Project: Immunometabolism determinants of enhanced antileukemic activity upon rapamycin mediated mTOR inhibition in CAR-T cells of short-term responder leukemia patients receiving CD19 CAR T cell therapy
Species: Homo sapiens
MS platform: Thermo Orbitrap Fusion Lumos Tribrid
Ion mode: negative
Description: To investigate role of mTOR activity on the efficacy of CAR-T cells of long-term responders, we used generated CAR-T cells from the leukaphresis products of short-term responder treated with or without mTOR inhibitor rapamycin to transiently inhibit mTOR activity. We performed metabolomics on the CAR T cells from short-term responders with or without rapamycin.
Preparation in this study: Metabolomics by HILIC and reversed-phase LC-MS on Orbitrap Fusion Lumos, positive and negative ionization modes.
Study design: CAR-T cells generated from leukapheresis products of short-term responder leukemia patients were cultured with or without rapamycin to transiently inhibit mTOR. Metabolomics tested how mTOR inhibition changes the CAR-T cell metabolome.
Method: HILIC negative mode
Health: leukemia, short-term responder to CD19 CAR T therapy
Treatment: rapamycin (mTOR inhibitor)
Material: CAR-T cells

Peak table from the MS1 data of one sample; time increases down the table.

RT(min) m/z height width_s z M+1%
1.79 116.010 1.2e5 6 - -
1.79 256.029 5.0e4 11 - -
1.79 773.535 4.4e4 8 1 67
1.80 132.900 4.6e4 23 - -
1.81 160.937 1.6e5 10 - -
1.82 288.976 8.7e4 108 - -
1.82 345.156 4.7e4 5 - -
1.82 171.012 2.9e5 12 - -
1.83 211.098 1.1e5 58 - -
1.84 119.947 1.1e5 10 - -
1.85 225.150 5.9e4 10 - -
1.85 214.145 4.8e4 13 - -
1.86 324.180 5.5e4 6 - -
1.87 160.936 1.9e5 57 - -
1.87 287.970 8.1e4 17 - -
1.88 72.000 5.7e4 341 - -
1.88 121.014 5.5e4 91 - -
1.89 173.118 4.3e5 12 1 11
1.89 114.920 5.2e4 12 - -
1.91 182.998 4.4e4 16 - -
1.91 281.176 4.3e4 14 - -
1.92 288.010 1.0e5 16 - -
1.93 243.160 1.4e5 16 - -
1.93 215.092 1.0e5 91 - -
1.94 257.947 1.0e5 224 - -
1.94 127.077 4.9e4 44 - -
1.95 92.928 5.7e4 52 - -
1.97 142.020 1.1e5 193 - -
1.97 112.993 5.6e4 18 - -
1.97 114.921 4.6e4 5 - -
1.97 361.057 4.6e4 8 - -
1.98 116.932 1.2e5 18 - -
1.98 241.073 7.3e4 8 - -
1.98 452.411 4.9e4 20 - -
1.99 114.066 1.3e5 7 - -
1.99 214.079 1.2e5 7 - -
1.99 213.113 4.9e4 220 - -
2.00 228.161 3.6e5 8 1 14
2.00 143.071 2.8e5 85 - -
2.00 96.970 1.0e5 101 - -
